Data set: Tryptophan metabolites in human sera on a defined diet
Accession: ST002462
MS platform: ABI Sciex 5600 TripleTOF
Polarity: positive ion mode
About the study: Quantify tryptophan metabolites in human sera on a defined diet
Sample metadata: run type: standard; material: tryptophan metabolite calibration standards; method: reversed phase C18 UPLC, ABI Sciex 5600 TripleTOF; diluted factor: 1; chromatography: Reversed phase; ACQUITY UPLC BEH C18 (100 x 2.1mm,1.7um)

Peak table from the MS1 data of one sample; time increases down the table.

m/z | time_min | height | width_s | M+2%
354.364 | 0.23 | 4.8e2 | 11 | -
464.497 | 0.23 | 3.7e2 | 14 | -
392.337 | 0.23 | 3.7e2 | 16 | -
196.935 | 0.23 | 2.8e2 | 14 | -
367.345 | 0.39 | 2.7e2 | 12 | -
297.294 | 0.39 | 2.6e2 | 7 | -
237.965 | 0.39 | 2.5e2 | 9 | -
84.966 | 0.65 | 1.3e3 | 9 | -
161.029 | 0.65 | 1.1e3 | 9 | -
56.968 | 0.65 | 9.1e2 | 9 | -
61.012 | 0.65 | 4.3e2 | 9 | -
184.905 | 0.65 | 2.6e2 | 11 | -
369.360 | 0.92 | 2.8e2 | 25 | -
355.115 | 0.92 | 2.7e2 | 18 | -
445.178 | 0.92 | 2.3e2 | 23 | -
128.079 | 0.92 | 2.3e2 | 18 | -
147.128 | 0.92 | 2.3e2 | 39 | -
195.933 | 0.96 | 3.3e3 | 9 | -
208.177 | 0.96 | 3.0e3 | 7 | -
236.966 | 0.96 | 1.7e3 | 9 | -
208.967 | 0.96 | 1.6e3 | 9 | -
190.954 | 0.96 | 1.3e3 | 11 | -
167.935 | 0.96 | 8.0e2 | 11 | -
225.985 | 0.96 | 6.3e2 | 16 | -
196.934 | 0.96 | 4.3e2 | 9 | -
213.947 | 0.96 | 3.9e2 | 14 | -
181.953 | 0.96 | 3.5e2 | 25 | -
253.984 | 0.96 | 3.2e2 | 16 | -
151.937 | 0.96 | 3.2e2 | 16 | -
193.937 | 0.96 | 3.0e2 | 9 | -
55.012 | 0.96 | 2.7e2 | 28 | -
223.932 | 0.96 | 2.7e2 | 14 | -
197.933 | 0.96 | 2.6e2 | 18 | -
290.893 | 0.96 | 2.4e2 | 21 | -
383.343 | 1.00 | 3.0e2 | 14 | -
225.283 | 1.08 | 7.3e2 | 18 | -
241.912 | 1.08 | 5.2e2 | 9 | -
239.265 | 1.08 | 4.0e2 | 14 | -
145.064 | 1.08 | 3.4e2 | 25 | -
184.904 | 1.08 | 3.2e2 | 7 | -
160.981 | 1.08 | 3.1e2 | 7 | -
313.182 | 1.08 | 3.0e2 | 18 | -
193.143 | 1.08 | 2.9e2 | 14 | -
185.112 | 1.08 | 2.5e2 | 18 | -
179.126 | 1.08 | 2.3e2 | 16 | -
215.998 | 1.08 | 2.3e2 | 14 | -
358.246 | 1.08 | 2.3e2 | 23 | -
126.067 | 1.08 | 2.3e2 | 30 | -
122.108 | 1.15 | 1.2e3 | 9 | -
355.110 | 1.15 | 2.9e2 | 18 | -
79.027 | 1.19 | 8.1e4 | 7 | -
64.002 | 1.19 | 3.6e4 | 7 | -
81.023 | 1.19 | 2.2e4 | 7 | -
80.030 | 1.19 | 1.3e4 | 7 | -
195.971 | 1.19 | 1.2e4 | 14 | -
61.015 | 1.19 | 1.1e4 | 7 | -
273.996 | 1.19 | 9.7e3 | 7 | -
223.969 | 1.19 | 6.7e3 | 7 | -
178.965 | 1.19 | 5.8e3 | 7 | -
145.003 | 1.19 | 4.8e3 | 16 | -
301.995 | 1.19 | 4.7e3 | 7 | -
245.997 | 1.19 | 4.4e3 | 7 | -
98.003 | 1.19 | 3.7e3 | 7 | -
134.968 | 1.19 | 2.5e3 | 7 | -
101.012 | 1.19 | 1.0e3 | 9 | -
149.958 | 1.19 | 8.7e2 | 9 | -
90.491 | 1.19 | 8.1e2 | 7 | -
193.975 | 1.19 | 6.3e2 | 9 | -
182.962 | 1.19 | 4.5e2 | 9 | -
221.973 | 1.19 | 4.2e2 | 7 | -
133.961 | 1.23 | 1.8e3 | 16 | -
167.971 | 1.23 | 1.7e3 | 9 | -
162.990 | 1.23 | 1.1e3 | 11 | -
180.965 | 1.23 | 1.0e3 | 9 | -
241.015 | 1.23 | 8.7e2 | 9 | -
161.961 | 1.23 | 4.7e2 | 14 | -
136.969 | 1.23 | 3.4e2 | 14 | -
195.969 | 1.27 | 2.5e3 | 18 | -
254.020 | 1.27 | 6.0e2 | 16 | -
163.975 | 1.27 | 4.4e2 | 11 | -
384.348 | 1.27 | 3.8e2 | 23 | -
211.985 | 1.27 | 2.7e2 | 9 | -
72.942 | 1.57 | 6.0e2 | 92 | -
179.004 | 1.57 | 3.4e2 | 14 | -
110.070 | 1.57 | 2.7e2 | 32 | -
112.086 | 1.57 | 2.5e2 | 9 | -
246.889 | 1.57 | 2.3e2 | 16 | -
141.083 | 1.57 | 2.3e2 | 14 | -
139.053 | 1.57 | 2.3e2 | 9 | -
262.888 | 1.61 | 3.7e2 | 28 | -
275.921 | 1.65 | 2.9e2 | 28 | -
209.115 | 2.03 | 3.0e2 | 11 | -
192.087 | 2.03 | 3.0e2 | 12 | -
140.107 | 2.11 | 3.6e2 | 30 | -
96.969 | 2.15 | 5.6e3 | 53 | -
158.978 | 2.15 | 5.4e3 | 28 | -
130.979 | 2.15 | 5.2e3 | 25 | -
112.966 | 2.15 | 4.1e3 | 23 | -
89.947 | 2.15 | 2.6e3 | 28 | -
352.356 | 2.15 | 2.4e3 | 14 | -
